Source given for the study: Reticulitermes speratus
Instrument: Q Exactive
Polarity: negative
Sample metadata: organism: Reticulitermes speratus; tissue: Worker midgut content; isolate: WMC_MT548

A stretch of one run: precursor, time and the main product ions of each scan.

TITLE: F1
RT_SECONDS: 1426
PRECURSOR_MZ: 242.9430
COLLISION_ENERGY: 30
#Mass|INTENSITY
174.9548|100
146.9597|94
152.9029|19
189.0067|18
78.9575|10
196.9691|7
158.9768|6
130.9820|6
118.9646|5
196.8930|4
152.9788|4
230.8287|3
104.9196|2
107.0200|2
55.9084|2

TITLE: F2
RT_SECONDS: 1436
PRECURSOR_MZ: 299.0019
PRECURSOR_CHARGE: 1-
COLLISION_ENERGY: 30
#Mass|INTENSITY
252.9960|100
225.0004|65
271.0063|61
183.9121|45
136.9083|37
209.0060|37
187.9408|36
181.0107|35
181.8964|23
115.9192|19
165.0158|19
194.8237|17
231.9308|16
143.9500|12
164.8490|12
99.9238|10
252.9570|10
144.9221|10

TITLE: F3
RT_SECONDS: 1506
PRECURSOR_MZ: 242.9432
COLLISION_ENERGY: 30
#Mass|INTENSITY
146.9597|100
174.9548|97
189.0072|21
152.9030|20
130.9821|11
78.9576|10
196.8931|7
196.9687|7
158.9775|5
147.9635|3
157.1877|3
123.0416|2

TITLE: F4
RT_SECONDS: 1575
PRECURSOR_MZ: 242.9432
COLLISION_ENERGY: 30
#Mass|INTENSITY
174.9549|100
146.9597|90
189.0073|21
152.9029|18
78.9573|7
158.9771|5
130.9818|5
118.9647|4
115.9188|4
196.8935|4
196.9687|4
152.9793|2
161.9237|2
53.9938|2

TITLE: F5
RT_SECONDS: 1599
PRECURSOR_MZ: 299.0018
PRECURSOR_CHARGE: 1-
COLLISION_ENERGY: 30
#Mass|INTENSITY
252.9957|100
271.0062|80
225.0010|64
183.9113|62
209.0056|55
187.9405|41
181.0104|37
181.8962|29
115.9191|24
136.9081|21
99.9239|17
166.9094|13
294.9796|13
212.9805|12
164.8486|11
103.9181|10

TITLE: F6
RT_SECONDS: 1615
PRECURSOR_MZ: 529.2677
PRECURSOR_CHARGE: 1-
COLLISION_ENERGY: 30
#Mass|INTENSITY
154.9459|100
483.2631|32
484.2629|10
465.2502|6
467.2317|5
172.9559|5
334.2232|4
503.7726|4
499.6009|4
155.9457|4
103.9183|4
215.0027|3
70.0049|3
56.0720|3

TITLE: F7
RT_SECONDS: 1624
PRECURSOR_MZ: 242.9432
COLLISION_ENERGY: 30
#Mass|INTENSITY
174.9547|100
146.9596|90
189.0067|20
152.9031|19
78.9574|8
158.9771|7
118.9646|7
130.9820|5
196.8932|5
196.9688|5
122.8930|3
115.9186|3
105.0861|2
219.1181|2

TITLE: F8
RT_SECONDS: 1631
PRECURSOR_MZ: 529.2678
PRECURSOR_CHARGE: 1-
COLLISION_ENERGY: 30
#Mass|INTENSITY
154.9459|100
483.2634|34
172.9555|10
174.9546|9
465.2514|7
467.2274|7
133.9182|7

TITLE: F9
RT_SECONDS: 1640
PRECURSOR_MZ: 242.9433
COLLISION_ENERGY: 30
#Mass|INTENSITY
174.9548|100
146.9597|94
189.0069|24
152.9030|15
130.9821|11
158.9771|7
78.9574|7
118.9645|7
196.8928|6
115.9191|4
196.9690|3
121.9432|2

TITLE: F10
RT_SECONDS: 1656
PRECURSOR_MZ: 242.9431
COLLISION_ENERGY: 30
#Mass|INTENSITY
146.9597|100
174.9549|97
189.0069|24
152.9028|14
78.9574|11
130.9820|8
196.8926|7
118.9645|6
158.9772|3
115.9188|3
147.9633|3
71.9232|2
101.9377|2

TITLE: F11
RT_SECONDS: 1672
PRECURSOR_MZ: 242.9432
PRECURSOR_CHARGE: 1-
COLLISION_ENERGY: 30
#Mass|INTENSITY
174.9548|100
146.9596|90
152.9030|23
189.0070|20
130.9820|11
158.9772|7
78.9575|6
118.9646|6
196.9702|3
196.8944|3
127.0501|3
143.9084|3
131.8639|2
115.9189|2

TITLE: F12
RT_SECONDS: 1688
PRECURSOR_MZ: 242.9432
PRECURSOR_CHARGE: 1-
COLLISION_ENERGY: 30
#Mass|INTENSITY
174.9547|100
146.9597|96
189.0069|19
152.9032|17
78.9575|8
158.9770|7
118.9645|7
115.9192|6
130.9821|6
196.8930|5
175.9583|3
173.0299|3
112.9437|3
78.0679|2

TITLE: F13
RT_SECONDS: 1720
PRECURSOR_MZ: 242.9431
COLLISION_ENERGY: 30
#Mass|INTENSITY
174.9548|100
146.9596|94
189.0066|22
152.9032|17
130.9817|9
196.8936|8
158.9773|6
78.9578|6
118.9646|5
62.0604|2

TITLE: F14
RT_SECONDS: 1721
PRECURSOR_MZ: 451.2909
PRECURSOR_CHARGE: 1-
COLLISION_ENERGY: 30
#Mass|INTENSITY
158.9769|100
174.9542|55
146.9374|43
103.9187|33
187.9418|32
112.9843|32

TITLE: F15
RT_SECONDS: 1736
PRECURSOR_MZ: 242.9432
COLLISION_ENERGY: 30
#Mass|INTENSITY
146.9596|100
174.9549|99
189.0073|17
152.9033|16
130.9823|7
78.9576|6
158.9783|6
118.9647|6
196.8928|5
147.9620|3
182.9918|3
56.0059|3

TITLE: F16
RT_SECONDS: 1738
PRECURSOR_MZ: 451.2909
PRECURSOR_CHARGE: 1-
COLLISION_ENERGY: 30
#Mass|INTENSITY
174.9548|100
158.9772|96
405.2863|81
146.9370|45
270.7366|33

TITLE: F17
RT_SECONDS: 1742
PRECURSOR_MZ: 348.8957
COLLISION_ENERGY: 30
#Mass|INTENSITY
1447.0844|100
1208.8510|99
676.3862|89
595.0133|82
444.0852|67

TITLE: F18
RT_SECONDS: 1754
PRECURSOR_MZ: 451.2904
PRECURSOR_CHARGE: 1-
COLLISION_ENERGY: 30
#Mass|INTENSITY
158.9771|100
146.9373|74
174.9546|50
405.2871|44
146.9601|43
191.9447|39
182.0246|38
190.8191|38
172.9784|37
102.9476|34

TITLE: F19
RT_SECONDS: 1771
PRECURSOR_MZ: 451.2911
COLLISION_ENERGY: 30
#Mass|INTENSITY
158.9769|100
174.9547|59
146.9371|47
103.9185|34
130.9809|30
203.9582|27
125.8401|26

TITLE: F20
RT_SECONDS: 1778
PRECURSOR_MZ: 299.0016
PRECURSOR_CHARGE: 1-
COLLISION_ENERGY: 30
#Mass|INTENSITY
252.9960|100
271.0058|90
187.9409|68
225.0003|65
183.9121|53
209.0051|41
181.0104|28
99.9238|22
136.9081|19
181.8963|17
231.9311|16
184.9203|11

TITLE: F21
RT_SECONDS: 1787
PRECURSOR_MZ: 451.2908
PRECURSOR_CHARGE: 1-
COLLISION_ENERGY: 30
#Mass|INTENSITY
158.9771|100
174.9544|58
103.9184|38
146.9374|37
406.0034|30
371.1111|29
146.9594|27
170.2224|26
63.0897|25

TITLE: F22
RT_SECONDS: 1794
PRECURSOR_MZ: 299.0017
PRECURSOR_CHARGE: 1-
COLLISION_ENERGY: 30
#Mass|INTENSITY
252.9953|100
183.9125|72
187.9403|65
271.0059|63
225.0002|62
209.0062|61
181.8964|30
181.0104|29
99.9241|21
115.9186|21
194.8227|19
231.9305|19
136.9079|15
197.0065|13
165.0149|12
105.8611|10
126.0892|10
194.9374|9

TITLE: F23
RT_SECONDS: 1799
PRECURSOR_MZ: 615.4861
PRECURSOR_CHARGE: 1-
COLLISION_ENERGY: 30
#Mass|INTENSITY
124.0153|100
615.4840|66
174.9553|10
585.7266|6
209.0415|6
157.8375|5
191.1541|5
62.9824|4
56.0677|4

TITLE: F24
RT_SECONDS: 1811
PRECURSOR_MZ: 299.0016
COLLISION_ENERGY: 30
#Mass|INTENSITY
252.9955|100
183.9120|93
271.0062|84
225.0002|67
209.0055|58
187.9404|47
181.0103|37
115.9192|36
181.8963|31
231.9305|27
136.9083|21
194.8231|20
99.9238|19
165.0158|16
208.8372|14
144.9221|13
230.8457|11
103.9180|10

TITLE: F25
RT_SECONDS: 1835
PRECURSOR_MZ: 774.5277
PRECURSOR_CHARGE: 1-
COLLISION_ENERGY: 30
#Mass|INTENSITY
227.2005|100
279.2328|40
714.5030|30
228.2052|19
253.2169|10
345.2181|9
273.0400|8
188.2153|8
401.2071|7
181.1947|7
106.8845|7
73.0656|7
66.9523|6

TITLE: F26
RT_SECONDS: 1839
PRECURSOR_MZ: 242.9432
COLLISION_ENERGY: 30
#Mass|INTENSITY
146.9596|100
174.9548|94
189.0071|24
152.9034|15
78.9576|8
130.9817|8
158.9771|7
118.9646|6
115.9191|5
196.8943|3
196.9701|3
175.9572|3
174.2121|3
120.9949|2
113.0815|2
102.8793|2

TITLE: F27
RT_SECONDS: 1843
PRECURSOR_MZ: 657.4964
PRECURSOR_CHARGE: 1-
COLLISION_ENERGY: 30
#Mass|INTENSITY
124.0153|100
657.4966|37
78.9574|6
181.8287|4
316.2820|3
113.9924|3

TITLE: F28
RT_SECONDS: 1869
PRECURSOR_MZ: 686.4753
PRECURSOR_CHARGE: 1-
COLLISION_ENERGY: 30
#Mass|INTENSITY
227.2006|100
279.2318|27
146.9366|17
686.4804|10
231.9906|6
128.1530|5
190.9271|5

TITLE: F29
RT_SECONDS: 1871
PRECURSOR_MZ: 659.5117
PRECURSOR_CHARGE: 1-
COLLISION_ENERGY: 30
#Mass|INTENSITY
124.0154|100
659.5129|34
146.9364|10
190.9266|7
293.8250|6
329.3538|6
201.7821|5
314.3495|5
78.8867|5
51.9490|4

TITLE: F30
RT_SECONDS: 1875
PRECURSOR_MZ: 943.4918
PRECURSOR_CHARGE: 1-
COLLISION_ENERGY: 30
#Mass|INTENSITY
281.2474|100
279.2320|93
859.5314|87
241.0113|59
860.5416|35
78.9576|27
152.9944|26
223.0007|19
146.9367|14
639.5699|12
579.2852|11
738.5371|10
604.4451|10
297.0392|10
608.2004|9

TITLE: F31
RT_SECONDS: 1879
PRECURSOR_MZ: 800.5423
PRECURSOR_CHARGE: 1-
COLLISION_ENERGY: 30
#Mass|INTENSITY
279.2323|100
253.2170|63
740.5195|31
280.2357|19
741.5175|13
601.6122|11
254.2204|11
273.2814|10
244.2560|9
203.2435|9
267.8739|9
99.1059|8
71.0567|8

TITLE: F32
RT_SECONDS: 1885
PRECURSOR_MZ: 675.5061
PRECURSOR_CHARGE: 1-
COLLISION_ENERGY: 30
#Mass|INTENSITY
140.0103|100
78.9576|48
675.5050|46
213.1852|20
281.2469|5
585.4836|5
483.8494|5
62.9606|4

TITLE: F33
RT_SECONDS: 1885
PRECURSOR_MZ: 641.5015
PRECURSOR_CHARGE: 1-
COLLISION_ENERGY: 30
#Mass|INTENSITY
124.0154|100
641.4986|58
282.7747|8
502.6779|7
472.7489|7
377.3580|6
201.0261|6

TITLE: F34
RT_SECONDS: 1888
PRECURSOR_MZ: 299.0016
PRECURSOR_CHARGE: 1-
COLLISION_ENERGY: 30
#Mass|INTENSITY
252.9955|100
183.9117|65
271.0065|62
225.0003|53
187.9408|41
209.0059|38
181.0107|26
136.9084|23
181.8963|21
115.9192|16
194.8226|15
231.9320|13
197.0052|13
165.0156|12
144.9228|11
228.9615|10
253.9981|10
99.9239|8

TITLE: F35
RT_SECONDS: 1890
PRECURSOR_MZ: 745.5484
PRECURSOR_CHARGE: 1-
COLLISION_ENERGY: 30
#Mass|INTENSITY
279.2320|100
685.5242|54
168.0414|54
78.9577|45
255.2321|39
146.9364|19
686.5317|17
152.9943|15
251.0912|11
464.4543|11
280.2354|11
102.9467|11
634.7850|10
706.7563|10
103.9188|9
62.0749|9
128.8950|8

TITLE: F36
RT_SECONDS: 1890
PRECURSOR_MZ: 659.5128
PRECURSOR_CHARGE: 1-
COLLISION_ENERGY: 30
#Mass|INTENSITY
124.0153|100
659.5112|27
146.9367|6
73.8956|5
236.8787|4
448.7623|4
649.0803|4
389.7516|4
78.9575|4

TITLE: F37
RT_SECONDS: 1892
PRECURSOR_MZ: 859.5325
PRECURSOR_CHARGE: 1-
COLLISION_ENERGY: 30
#Mass|INTENSITY
281.2486|100
279.2320|100
859.5367|74
241.0105|60
152.9937|33
305.3005|24
560.2684|23
78.9578|22
797.8062|21
329.8172|20
119.1398|18
76.0736|17
64.8816|17

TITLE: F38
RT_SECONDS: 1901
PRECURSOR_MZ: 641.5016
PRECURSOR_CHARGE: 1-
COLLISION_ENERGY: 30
#Mass|INTENSITY
124.0153|100
641.5015|42
78.9574|5

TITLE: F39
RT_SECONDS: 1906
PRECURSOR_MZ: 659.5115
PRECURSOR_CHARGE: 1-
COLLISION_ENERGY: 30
#Mass|INTENSITY
124.0153|100
659.5117|33
146.9363|9
599.1630|6
593.4069|6
78.9573|6
609.3077|5
124.1366|5
175.9210|5
145.9526|5
52.0608|4

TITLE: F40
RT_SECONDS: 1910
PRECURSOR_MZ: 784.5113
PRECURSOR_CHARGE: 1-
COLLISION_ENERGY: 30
#Mass|INTENSITY
281.2475|100
279.2321|81
152.9942|54
697.4822|34
282.2512|24
319.9762|21
434.4995|20
774.2983|20
178.9268|17

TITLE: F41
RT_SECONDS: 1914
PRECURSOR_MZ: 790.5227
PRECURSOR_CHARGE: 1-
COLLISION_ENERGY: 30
#Mass|INTENSITY
187.0967|100
171.1015|92
281.2473|92
125.0958|87
140.0102|27
196.0365|24
78.9581|17
303.1725|16
332.1724|16
282.2514|16
115.8547|13
139.9098|13
67.0896|12

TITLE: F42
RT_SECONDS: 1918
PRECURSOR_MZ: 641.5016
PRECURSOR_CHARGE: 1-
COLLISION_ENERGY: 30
#Mass|INTENSITY
124.0154|100
641.5005|58
146.9371|8
78.9572|7
486.8344|6
311.1517|5
367.2178|5
190.9276|5
141.9403|5

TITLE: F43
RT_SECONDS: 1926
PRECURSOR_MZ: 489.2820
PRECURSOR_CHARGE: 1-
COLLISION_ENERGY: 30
#Mass|INTENSITY
489.2818|100
146.9370|71
190.9276|36
102.9470|25
445.2916|24
357.3133|15
401.3011|14
174.9546|9
103.9183|8
147.9386|5
127.9874|4
191.9300|4
68.0763|3

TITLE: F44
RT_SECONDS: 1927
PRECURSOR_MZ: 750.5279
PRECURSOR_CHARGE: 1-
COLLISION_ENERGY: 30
#Mass|INTENSITY
227.1998|100
255.2324|61
690.5128|38
174.9550|24
227.7952|22
528.9073|21
78.9579|20
332.9765|20
53.9427|16

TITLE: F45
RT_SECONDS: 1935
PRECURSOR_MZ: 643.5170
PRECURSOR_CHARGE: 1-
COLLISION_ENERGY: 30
#Mass|INTENSITY
124.0154|100
643.5189|42
78.9576|6
138.9885|4
62.0739|4

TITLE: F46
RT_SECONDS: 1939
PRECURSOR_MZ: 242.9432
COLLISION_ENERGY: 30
#Mass|INTENSITY
174.9548|100
146.9597|97
189.0065|18
152.9031|12
130.9816|10
158.9766|9
78.9574|8
115.9190|4
152.9800|3
103.9182|3
112.8698|3
174.8191|3
181.8659|3
151.9710|3
124.0561|3
74.9239|3

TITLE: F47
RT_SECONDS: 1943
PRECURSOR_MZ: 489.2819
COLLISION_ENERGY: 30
#Mass|INTENSITY
489.2817|100
146.9370|45
190.9274|30
445.2923|25
357.3115|15
102.9473|15
401.3037|13
174.9548|7
446.2979|6
103.9184|3
152.8938|3
402.3055|3
206.9719|3
147.9374|3
177.2007|2

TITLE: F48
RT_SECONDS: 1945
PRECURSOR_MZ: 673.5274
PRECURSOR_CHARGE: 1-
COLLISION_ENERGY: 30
#Mass|INTENSITY
124.0154|100
673.5303|27
246.2578|5
167.8986|5
206.0992|5
344.9092|5
89.9033|4
83.9202|4
61.9530|3

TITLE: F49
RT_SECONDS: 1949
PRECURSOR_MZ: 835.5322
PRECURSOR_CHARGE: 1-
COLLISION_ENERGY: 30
#Mass|INTENSITY
281.2476|100
255.2322|83
835.5311|81
241.0115|54
78.9577|27
152.9947|25
223.0013|12
391.2258|9
256.2362|9
282.2508|8
703.9277|7
540.6408|7
553.2733|6
635.4703|6
798.8317|6
432.0344|6
414.4838|5
236.9646|5

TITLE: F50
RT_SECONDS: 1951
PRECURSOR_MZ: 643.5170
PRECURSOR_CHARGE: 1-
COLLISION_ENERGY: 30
#Mass|INTENSITY
124.0154|100
643.5162|47
78.9573|4

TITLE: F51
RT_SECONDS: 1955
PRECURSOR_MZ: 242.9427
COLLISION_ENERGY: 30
#Mass|INTENSITY
174.9548|100
146.9597|89
189.0068|22
152.9026|15
130.9821|10
78.9574|8
158.9772|7
118.9650|6
196.9693|6
115.9189|5
97.1217|3
52.0320|2

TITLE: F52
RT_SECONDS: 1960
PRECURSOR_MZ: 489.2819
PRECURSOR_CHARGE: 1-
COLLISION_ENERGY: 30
#Mass|INTENSITY
489.2819|100
146.9371|51
190.9268|31
445.2921|27
102.9470|17
357.3125|16
401.3025|15
174.9550|7
402.3029|4
269.7832|3
103.9188|3
235.9245|3
136.9095|2

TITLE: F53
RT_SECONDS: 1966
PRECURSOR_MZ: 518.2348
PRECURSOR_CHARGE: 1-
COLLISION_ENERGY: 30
#Mass|INTENSITY
415.2322|100
429.2495|71
385.2589|61
473.2382|54
518.2343|43
416.2396|30
474.2369|18
386.2614|16
430.2503|14
174.9545|12
460.2299|10
103.9185|10
180.9608|7
417.2467|6
195.1838|6
434.2491|5
162.9504|5
352.7116|5

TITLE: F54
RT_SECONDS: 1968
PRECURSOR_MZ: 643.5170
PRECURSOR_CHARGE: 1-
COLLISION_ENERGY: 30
#Mass|INTENSITY
124.0154|100
643.5156|42
78.9574|5

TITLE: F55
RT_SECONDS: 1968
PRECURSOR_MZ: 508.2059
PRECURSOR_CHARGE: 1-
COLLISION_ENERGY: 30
#Mass|INTENSITY
419.2191|100
463.2089|26
450.1982|16
420.2210|16
508.2069|13
464.2071|6
324.9494|6
116.9430|6
445.9184|6
290.1072|5
122.0282|5
85.9030|5

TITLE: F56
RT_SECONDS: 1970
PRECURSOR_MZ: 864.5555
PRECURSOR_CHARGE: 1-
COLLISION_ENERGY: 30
#Mass|INTENSITY
282.2511|100
281.2477|92
864.5619|83
283.2535|65
241.0110|43
146.9374|20
152.9942|19
78.9575|16
129.9742|16
349.7916|16
242.0146|16
238.2051|14
94.1094|14
89.9615|13
82.9230|12
81.9099|11

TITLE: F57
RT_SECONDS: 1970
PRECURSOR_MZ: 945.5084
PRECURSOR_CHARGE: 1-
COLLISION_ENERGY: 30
#Mass|INTENSITY
281.2480|100
861.5472|72
241.0105|37
862.5499|22
152.9944|10
78.9575|8
223.0009|7
417.2401|7
297.0367|6
694.5831|6
282.2517|5
457.9369|5
318.2846|5
67.9657|4

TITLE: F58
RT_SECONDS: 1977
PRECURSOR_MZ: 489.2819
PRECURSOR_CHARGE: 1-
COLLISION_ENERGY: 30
#Mass|INTENSITY
489.2817|100
445.2917|29
357.3133|20
401.3024|17
146.9370|8
446.2961|6
190.9279|4
402.3045|4
358.3157|3
102.9471|3
174.9553|1
103.9183|1
401.2569|1
119.0430|1

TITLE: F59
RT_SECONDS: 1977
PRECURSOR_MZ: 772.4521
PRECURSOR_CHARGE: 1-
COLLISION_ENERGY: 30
#Mass|INTENSITY
227.2010|100
281.2478|35
688.4896|15
543.5473|8
442.8591|8
483.1170|7
357.2404|7
192.0221|7
278.8412|7
292.8394|7
228.2043|7
167.0343|7
406.3132|7
109.9121|6
161.0881|6
278.9546|6
90.0174|5

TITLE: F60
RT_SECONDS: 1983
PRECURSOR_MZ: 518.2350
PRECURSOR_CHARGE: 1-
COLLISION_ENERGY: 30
#Mass|INTENSITY
415.2328|100
385.2582|71
429.2497|58
473.2361|38
518.2352|28
416.2359|24
430.2506|14
162.9509|13
174.9546|8
417.2450|8
386.2582|8
103.9187|7
164.9297|5
474.2408|5
460.2303|5
361.0436|4
142.9216|4
180.9614|4

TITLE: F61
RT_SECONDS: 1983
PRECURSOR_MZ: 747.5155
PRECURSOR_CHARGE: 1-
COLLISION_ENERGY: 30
#Mass|INTENSITY
281.2482|100
255.2326|31
747.5146|22
282.2509|22
458.9288|9
454.3817|9
152.9946|9
325.6559|9
199.8549|8
178.8809|8

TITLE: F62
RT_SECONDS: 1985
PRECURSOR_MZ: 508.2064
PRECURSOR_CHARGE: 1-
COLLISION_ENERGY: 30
#Mass|INTENSITY
419.2190|100
463.2086|27
450.2008|24
420.2240|21
508.2029|15
433.1920|5
278.2613|5
154.0433|4
120.0664|4

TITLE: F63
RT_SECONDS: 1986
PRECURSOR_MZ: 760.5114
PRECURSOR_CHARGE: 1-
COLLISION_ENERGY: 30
#Mass|INTENSITY
281.2479|100
255.2322|99
78.9574|58
152.9944|56
639.5538|36
701.5627|34
740.1428|30
483.5774|29
139.8861|27

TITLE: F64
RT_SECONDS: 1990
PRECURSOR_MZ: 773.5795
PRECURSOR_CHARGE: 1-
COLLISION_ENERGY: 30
#Mass|INTENSITY
713.5568|100
168.0417|85
78.9576|61
714.5631|29
363.8712|9
316.2065|8
158.9114|7

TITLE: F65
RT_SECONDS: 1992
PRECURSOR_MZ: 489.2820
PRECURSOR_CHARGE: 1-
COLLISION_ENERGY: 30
#Mass|INTENSITY
489.2816|100
445.2923|24
146.9370|23
357.3122|20
401.3029|19
190.9273|11
446.2942|7
102.9469|7
402.3058|5
358.3141|3
174.9549|2
119.1258|2
191.9293|1
393.1107|1
422.1109|1
275.0962|1
271.8647|1
390.3075|1

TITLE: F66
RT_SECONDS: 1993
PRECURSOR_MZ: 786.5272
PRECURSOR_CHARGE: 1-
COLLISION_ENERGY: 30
#Mass|INTENSITY
281.2477|100
152.9944|37
699.4946|21
417.2403|19
78.9575|17
282.2522|14
700.4960|6
435.2489|6
263.1310|4
127.8797|3
142.9177|2
117.9210|2

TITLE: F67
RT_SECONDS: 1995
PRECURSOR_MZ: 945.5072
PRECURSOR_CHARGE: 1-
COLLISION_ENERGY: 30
#Mass|INTENSITY
861.5508|100
283.2625|68
279.2324|40
241.0112|34
862.5558|25
152.9942|17
705.5247|17
728.1632|16
581.3050|15
311.9225|14
692.8157|14
196.2502|13
942.9695|13
68.9181|12
138.0428|12
103.9423|11
70.1015|10

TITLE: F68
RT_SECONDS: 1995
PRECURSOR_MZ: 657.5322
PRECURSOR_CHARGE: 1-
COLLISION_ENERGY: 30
#Mass|INTENSITY
124.0154|100
657.5328|59
317.3359|6
535.1567|5
591.4246|5
66.0765|5

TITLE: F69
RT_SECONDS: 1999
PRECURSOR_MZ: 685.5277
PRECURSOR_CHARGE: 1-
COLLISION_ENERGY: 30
#Mass|INTENSITY
124.0155|100
685.5221|32
146.9372|7
440.7168|6
58.9718|4

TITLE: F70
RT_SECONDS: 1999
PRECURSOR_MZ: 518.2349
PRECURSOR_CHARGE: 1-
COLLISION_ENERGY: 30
#Mass|INTENSITY
415.2325|100
429.2493|66
385.2582|61
473.2384|58
518.2337|42
416.2375|32
474.2405|14
430.2487|13
460.2285|11
103.9181|11
162.9509|9
447.2187|7
386.2595|7
174.9547|7
414.2383|6
417.2410|5
275.2465|5
336.0976|5

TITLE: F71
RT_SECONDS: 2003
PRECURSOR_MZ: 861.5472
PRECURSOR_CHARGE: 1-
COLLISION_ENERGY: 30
#Mass|INTENSITY
283.2635|100
279.2322|93
861.5449|85
241.0099|60
78.9575|22
152.9945|20
222.9997|15
691.8826|13
670.4050|12
419.2542|11
183.9718|10
86.9466|9
72.0376|8
60.0175|8

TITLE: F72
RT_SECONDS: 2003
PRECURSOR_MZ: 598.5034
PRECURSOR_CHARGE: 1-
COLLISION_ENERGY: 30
#Mass|INTENSITY
552.4968|100
553.4983|56
253.2523|25
281.2506|22
324.2922|17
307.8524|16
209.1887|14
103.9182|12
106.8614|11
69.0619|9

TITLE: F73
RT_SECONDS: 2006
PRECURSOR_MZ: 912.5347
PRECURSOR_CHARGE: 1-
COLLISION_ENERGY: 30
#Mass|INTENSITY
128.9582|100
281.2481|84
279.2321|58
768.5522|45
769.5615|14
850.7883|10

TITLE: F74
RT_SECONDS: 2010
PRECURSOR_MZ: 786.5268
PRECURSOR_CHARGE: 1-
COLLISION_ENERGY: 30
#Mass|INTENSITY
281.2479|100
152.9942|45
699.4931|21
417.2381|19
78.9576|16
282.2513|14
283.2625|11
435.2483|8
700.4946|6
96.9682|4
140.0105|3
263.7481|3
84.8636|3
